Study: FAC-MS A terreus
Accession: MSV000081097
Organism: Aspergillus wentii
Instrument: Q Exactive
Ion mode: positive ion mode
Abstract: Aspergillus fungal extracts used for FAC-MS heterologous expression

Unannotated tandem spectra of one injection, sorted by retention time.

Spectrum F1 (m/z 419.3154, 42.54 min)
57.071 18
71.086 42
81.070 4
85.102 19
108.045 24
119.049 42
149.023 100
155.010 5
269.190 21
285.185 5

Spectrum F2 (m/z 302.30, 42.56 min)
60.045 13
95.086 6
215.106 100
229.122 8
243.138 5
257.189 6
267.174 13
270.047 7
284.294 20
285.184 40

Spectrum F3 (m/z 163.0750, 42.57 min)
57.071 10
82.014 64
83.086 4
89.060 24
100.025 100
105.034 53
107.070 4
118.035 7
123.040 13
163.075 30

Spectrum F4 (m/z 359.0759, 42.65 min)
72.081 5
95.086 4
118.086 3
129.102 4
268.169 6
309.039 11
327.049 100
328.052 15
341.065 4

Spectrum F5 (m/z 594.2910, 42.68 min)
72.081 28
86.097 59
136.075 100
174.055 60
181.097 74
185.164 56
202.049 30
290.149 32
304.164 21
382.139 34

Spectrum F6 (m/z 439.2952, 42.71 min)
234.099 17
235.107 100
236.111 10

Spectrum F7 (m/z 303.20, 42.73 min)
58.066 19
60.045 8
91.055 85
111.117 5
212.237 100
215.106 42
216.110 6
267.174 5
284.294 8
285.184 19

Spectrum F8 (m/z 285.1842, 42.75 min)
197.096 23
199.111 14
211.111 9
215.106 22
225.127 25
254.166 9
257.189 9
267.174 46
268.177 9
285.184 100

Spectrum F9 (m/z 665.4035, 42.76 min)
147.080 4
181.101 5
225.163 4
241.195 3
251.179 18
253.194 4
269.189 20
287.200 11
315.195 100
316.198 16

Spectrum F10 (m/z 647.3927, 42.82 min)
181.101 8
199.111 6
201.127 7
225.163 7
241.195 5
251.179 28
269.189 28
287.200 12
315.195 100
316.198 14

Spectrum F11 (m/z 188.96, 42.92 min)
106.905 100
147.931 93
149.023 44

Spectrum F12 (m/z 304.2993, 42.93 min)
58.066 7
91.055 31
92.058 2
212.237 31
213.240 4
304.299 100

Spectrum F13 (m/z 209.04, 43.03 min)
84.960 100
102.970 26
120.981 6
125.986 43
143.997 11
145.009 4

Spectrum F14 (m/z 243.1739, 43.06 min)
95.086 6
173.096 100
174.099 11
179.981 6
179.990 15
180.080 19
187.111 9
189.085 6
225.163 7
243.174 82

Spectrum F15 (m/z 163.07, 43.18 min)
57.071 10
82.014 69
83.086 5
89.060 24
100.025 100
105.034 59
107.070 4
118.035 7
123.040 13
145.064 4

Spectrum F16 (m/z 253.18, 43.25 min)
98.976 8
116.986 6
171.074 6
180.080 39
183.117 7
189.085 100
198.090 13
201.095 10
207.174 40
243.174 11

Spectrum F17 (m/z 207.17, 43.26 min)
84.960 100
102.970 23
120.981 5
125.986 50
143.997 12
207.174 6

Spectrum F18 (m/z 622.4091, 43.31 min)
173.096 4
243.174 100
244.177 12
285.184 14

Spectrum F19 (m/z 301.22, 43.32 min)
269.044 12
283.059 100
284.063 17

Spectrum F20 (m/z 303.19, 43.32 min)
91.055 13
173.096 32
174.099 4
212.237 14
215.106 11
243.174 100
244.177 17
284.063 3
285.065 5
285.184 6

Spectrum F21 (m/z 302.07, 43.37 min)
173.096 11
215.106 6
242.166 5
243.174 38
269.044 7
283.059 100
284.062 34
285.065 4

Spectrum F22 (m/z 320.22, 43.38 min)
173.096 13
243.174 100
244.177 17
253.158 5
267.174 5
268.182 11
269.185 6
285.184 32
286.188 6
301.215 5

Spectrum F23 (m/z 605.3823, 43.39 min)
173.096 14
243.174 100
244.177 12

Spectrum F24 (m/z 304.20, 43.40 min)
91.055 15
173.096 39
174.099 10
212.237 16
215.106 15
215.142 7
243.174 100
244.177 44
269.189 9
285.184 5

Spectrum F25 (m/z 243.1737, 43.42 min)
173.096 100
174.099 11
187.111 9
243.174 83

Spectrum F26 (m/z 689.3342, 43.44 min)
144.981 21
158.996 13
327.126 79
339.126 19
341.141 89
345.136 100
346.140 17
353.142 20
359.152 47
387.147 63

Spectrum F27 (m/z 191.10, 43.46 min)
59.050 8
82.014 4
100.025 4
108.904 100
110.009 34
128.019 43
145.101 4
149.023 43
149.930 94
150.026 11

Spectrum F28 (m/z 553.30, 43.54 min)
86.097 52
136.075 100
199.180 28
227.175 12
249.159 96
250.162 10
277.154 26
284.104 19
299.138 59
327.133 13

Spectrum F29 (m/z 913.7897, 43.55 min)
70.066 3
116.071 10
158.081 5
380.315 6
398.326 19
457.399 100
458.403 17

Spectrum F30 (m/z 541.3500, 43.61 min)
172.028 9
196.028 42
200.022 9
214.038 100
232.049 17
242.033 61
260.043 19
394.263 7
436.272 9
482.279 12

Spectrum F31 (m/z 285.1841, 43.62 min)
197.096 15
199.111 17
211.111 8
213.127 10
215.106 11
225.127 28
254.166 13
267.174 43
268.177 8
285.184 100

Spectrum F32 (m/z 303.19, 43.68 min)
173.096 35
215.106 63
216.109 9
243.174 100
244.177 17
267.174 8
276.101 7
284.063 13
285.065 22
285.184 23

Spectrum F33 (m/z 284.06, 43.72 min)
197.096 46
199.111 31
211.111 18
213.127 23
215.106 30
225.127 56
239.142 14
254.166 22
267.174 100
284.063 56

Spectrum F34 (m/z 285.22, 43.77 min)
171.080 15
197.096 59
199.111 34
211.111 22
213.127 22
215.106 32
225.127 62
254.166 25
267.174 100
268.177 21

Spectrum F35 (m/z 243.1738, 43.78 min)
173.096 100
174.099 9
187.111 9
188.023 5
243.174 78

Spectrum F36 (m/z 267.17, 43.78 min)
56.965 8
98.984 12
186.080 13
195.085 14
197.096 100
198.099 13
211.111 16
225.127 13
233.117 6
267.174 85

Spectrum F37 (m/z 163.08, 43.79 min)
57.071 15
82.014 64
83.086 5
89.060 34
100.025 100
105.034 76
106.037 5
118.035 7
123.040 11
145.064 6

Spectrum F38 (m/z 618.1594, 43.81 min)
283.059 100
284.063 11
301.070 15

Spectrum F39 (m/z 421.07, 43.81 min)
149.023 12
295.027 27
313.037 100
314.041 16
331.048 91
332.051 11
339.016 10
357.027 54
358.030 9
375.038 58

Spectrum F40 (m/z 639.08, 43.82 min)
259.205 22
260.208 9
283.059 100
284.063 15
295.027 12
313.038 54
319.225 14
331.048 41
357.027 12
375.038 9

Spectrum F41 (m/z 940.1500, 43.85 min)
283.059 30
295.027 21
313.037 100
314.041 17
331.047 82
332.051 16
357.027 26
375.038 35
577.080 7
595.090 11

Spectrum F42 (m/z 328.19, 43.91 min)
76.076 13
98.984 17
268.133 20
269.189 8
282.242 19
292.226 7
310.179 100
310.237 19
311.183 20
328.190 41

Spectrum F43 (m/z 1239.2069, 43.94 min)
295.027 24
313.037 99
331.047 100
357.027 28
375.037 38
551.099 36
577.079 27
595.090 51
621.069 42
639.079 46

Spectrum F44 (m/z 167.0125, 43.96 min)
84.960 100
93.984 4
102.022 5
102.970 26
111.021 4
120.981 6
124.087 3
125.986 13
143.996 4

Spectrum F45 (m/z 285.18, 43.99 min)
197.096 33
199.111 13
211.111 11
215.106 22
225.127 27
229.122 11
243.137 10
257.189 11
267.174 51
285.184 100

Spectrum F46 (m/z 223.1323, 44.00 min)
149.023 100
150.026 7
171.029 7
177.054 12
179.017 10
180.034 18
183.038 9
188.023 24
192.043 16
223.132 53

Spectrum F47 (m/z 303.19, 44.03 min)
215.106 9
229.122 17
243.137 10
243.174 18
247.132 9
283.060 9
284.063 72
285.065 100
285.184 25
286.068 10

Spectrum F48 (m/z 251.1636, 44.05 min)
149.023 8
161.007 4
170.012 10
179.017 42
188.022 100
197.028 11
209.044 3

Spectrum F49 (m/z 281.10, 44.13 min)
57.071 13
119.049 15
149.023 93
150.026 100
151.027 9
198.940 7
216.950 16
234.961 7
240.232 14
263.142 7

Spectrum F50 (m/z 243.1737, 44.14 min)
173.096 100
174.099 11
179.017 4
187.111 8
188.023 15
243.174 79

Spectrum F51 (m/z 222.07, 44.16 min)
105.070 3
149.023 100
161.132 4
177.054 13
179.017 5
188.023 12

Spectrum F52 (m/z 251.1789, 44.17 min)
149.023 13
161.007 4
170.012 8
179.017 39
188.022 100
197.028 12
251.179 24

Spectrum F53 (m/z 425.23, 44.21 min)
79.055 57
81.070 100
91.055 62
95.086 81
105.070 95
107.086 53
171.116 60
241.158 55
242.166 96
283.205 74

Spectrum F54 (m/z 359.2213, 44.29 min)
81.070 90
95.086 100
171.116 71
189.127 91
225.163 81
241.158 84
253.194 78
263.179 65
313.215 63
359.219 79

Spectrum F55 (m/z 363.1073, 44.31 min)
255.065 4
272.067 61
273.071 9
287.091 100
288.094 15
299.054 50
300.057 7
331.080 4

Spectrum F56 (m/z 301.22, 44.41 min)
269.044 9
283.059 100
283.205 3
284.063 16

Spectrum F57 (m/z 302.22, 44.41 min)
109.101 8
173.096 23
243.174 67
271.205 9
283.059 16
283.205 9
284.063 100
285.065 11
285.184 14
302.219 22

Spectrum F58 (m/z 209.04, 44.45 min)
84.960 100
102.970 24
120.981 5
125.986 43
126.989 3
143.996 10
145.009 5
209.044 31

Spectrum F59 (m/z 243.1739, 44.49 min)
173.096 100
174.099 10
187.111 9
243.174 86

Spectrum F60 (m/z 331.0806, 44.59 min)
91.055 5
151.039 15
255.064 7
266.984 7
272.067 100
273.070 14
287.091 75
288.094 11
299.054 50
300.057 9

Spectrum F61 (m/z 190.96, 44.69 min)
59.050 9
100.025 4
105.963 4
108.904 100
110.009 30
128.019 45
149.023 81
149.930 95
150.026 10
151.035 5

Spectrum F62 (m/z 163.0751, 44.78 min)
57.071 11
82.014 65
83.086 4
89.060 28
100.025 100
105.034 58
107.070 4
118.035 6
123.040 17
163.075 30

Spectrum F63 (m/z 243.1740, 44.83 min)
173.096 100
174.099 12
187.111 9
243.174 87

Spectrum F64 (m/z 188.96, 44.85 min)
106.905 100
147.931 99
149.023 45

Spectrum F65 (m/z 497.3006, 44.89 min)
292.105 14
293.112 100
294.116 11

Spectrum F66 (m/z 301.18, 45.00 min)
245.117 7
265.194 7
269.044 55
270.047 8
271.205 7
283.059 100
283.169 49
283.205 19
284.063 17
284.172 9

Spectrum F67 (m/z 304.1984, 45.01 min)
173.059 5
173.096 4
215.106 100
216.109 34
229.122 8
243.137 3
243.174 8
285.184 22
286.187 11

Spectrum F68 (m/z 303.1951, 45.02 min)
173.059 5
215.106 100
216.109 13
229.122 8
243.138 3
243.174 7
285.184 24
286.188 5

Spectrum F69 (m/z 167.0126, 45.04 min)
84.960 100
102.022 5
102.971 31
111.021 4
120.981 8
124.087 3
125.986 15
143.997 4

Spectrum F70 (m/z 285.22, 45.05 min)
173.059 7
187.075 4
215.106 100
216.110 13
229.122 9
243.138 4
257.189 4
267.174 3

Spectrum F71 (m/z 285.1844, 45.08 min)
173.059 7
187.075 4
215.106 100
216.109 14
229.122 10
243.137 4
257.189 3
285.184 22

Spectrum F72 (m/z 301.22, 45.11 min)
109.101 5
213.163 5
269.044 57
270.047 9
271.205 6
283.059 100
283.169 41
283.204 13
284.063 16
284.172 8

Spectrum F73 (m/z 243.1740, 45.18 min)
173.096 100
174.099 10
187.111 9
189.085 3
243.174 85

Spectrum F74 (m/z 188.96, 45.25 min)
106.905 98
147.931 100
149.023 45

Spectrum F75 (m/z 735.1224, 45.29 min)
184.073 21
311.022 19
329.032 77
330.035 12
347.042 100
348.046 10
361.058 9
365.054 10
387.038 11
405.049 9

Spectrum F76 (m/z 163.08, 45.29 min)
57.071 11
82.014 64
83.086 5
89.060 27
100.025 100
105.034 64
107.070 5
118.035 7
123.040 14
145.064 5

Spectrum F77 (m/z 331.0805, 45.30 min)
227.070 4
244.073 3
255.065 8
271.059 4
272.067 100
273.071 16
287.091 75
288.094 12
299.054 65
300.058 11

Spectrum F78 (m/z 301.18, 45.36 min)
95.086 4
109.101 5
269.044 78
270.047 13
283.059 100
283.169 44
283.204 10
284.063 15
284.172 9
301.179 8

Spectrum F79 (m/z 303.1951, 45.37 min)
173.059 5
173.096 3
215.106 100
216.109 13
229.122 8
243.137 3
243.174 8
285.184 25
286.188 4

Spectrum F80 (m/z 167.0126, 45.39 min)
84.960 100
93.984 4
102.022 5
102.970 27
102.990 4
111.021 5
120.981 7
124.087 4
125.986 14
143.997 4

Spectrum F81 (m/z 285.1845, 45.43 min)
173.059 6
187.075 5
197.096 4
215.106 100
216.109 12
229.122 10
243.137 4
257.189 8
267.174 8
285.184 34

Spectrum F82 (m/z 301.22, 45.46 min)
95.086 5
109.101 5
269.044 88
270.047 14
271.205 5
283.059 100
283.169 27
283.205 9
284.063 17
284.172 5

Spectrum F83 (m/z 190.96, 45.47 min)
59.050 9
100.025 4
105.963 3
108.904 100
110.009 30
128.019 43
149.023 89
149.930 94
150.026 11
151.035 4

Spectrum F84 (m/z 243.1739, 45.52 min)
95.086 5
173.096 100
174.099 11
179.990 4
187.111 10
243.174 89

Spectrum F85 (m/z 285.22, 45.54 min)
173.060 6
211.148 5
215.106 100
216.110 13
225.163 4
229.122 10
257.190 6
267.174 5
267.210 4
285.220 5

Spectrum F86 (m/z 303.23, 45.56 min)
173.059 4
205.122 3
215.106 100
216.109 14
229.122 8
243.137 3
243.174 4
285.184 26
286.188 6

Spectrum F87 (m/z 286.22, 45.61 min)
169.101 7
173.059 7
211.148 20
212.151 6
215.106 100
216.110 31
225.163 16
229.122 11
267.210 13
268.213 6

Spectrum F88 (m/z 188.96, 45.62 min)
106.905 100
147.931 100
149.023 55

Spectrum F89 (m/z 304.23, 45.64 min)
111.117 5
211.148 8
215.106 100
216.110 36
225.163 7
229.122 8
285.184 24
285.220 14
286.188 13
286.224 6

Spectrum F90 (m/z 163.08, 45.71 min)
57.071 8
82.014 65
83.086 4
89.060 22
100.025 100
105.034 53
107.070 4
118.035 7
119.054 3
123.040 16

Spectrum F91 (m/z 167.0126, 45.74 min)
84.960 100
93.984 3
102.022 5
102.970 25
111.021 5
120.981 6
124.087 4
125.986 15
143.997 3

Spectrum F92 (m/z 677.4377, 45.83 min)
135.080 8
184.073 11
209.117 6
321.182 25
339.192 49
340.194 6
343.223 100
344.226 13
357.202 83
358.206 10

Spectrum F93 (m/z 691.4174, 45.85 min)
184.073 15
321.181 28
322.185 5
339.192 66
340.196 9
343.223 4
357.202 100
358.206 14

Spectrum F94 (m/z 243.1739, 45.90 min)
95.086 4
173.096 100
174.099 11
179.990 5
183.116 3
187.111 9
197.132 3
243.174 84

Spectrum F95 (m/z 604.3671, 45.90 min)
95.086 3
109.101 2
184.073 5
373.168 2
416.288 6
462.293 13
487.324 15
533.329 62
534.334 13
604.366 100

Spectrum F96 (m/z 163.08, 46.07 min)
57.071 12
82.014 63
83.086 5
89.060 29
100.025 100
105.034 60
107.070 5
118.035 7
123.040 14
145.064 5

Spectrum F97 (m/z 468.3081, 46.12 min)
86.097 11
104.107 68
105.111 3
125.000 3
184.073 100
185.076 4
285.242 4
450.296 4

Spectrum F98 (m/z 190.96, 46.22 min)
59.050 9
105.963 3
108.904 100
110.009 25
128.019 36
149.023 76
149.930 91
150.026 10
151.035 4

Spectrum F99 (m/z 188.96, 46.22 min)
106.905 100
147.931 97
149.023 40

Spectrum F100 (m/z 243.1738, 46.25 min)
173.096 100
174.099 10
187.111 9
243.174 75
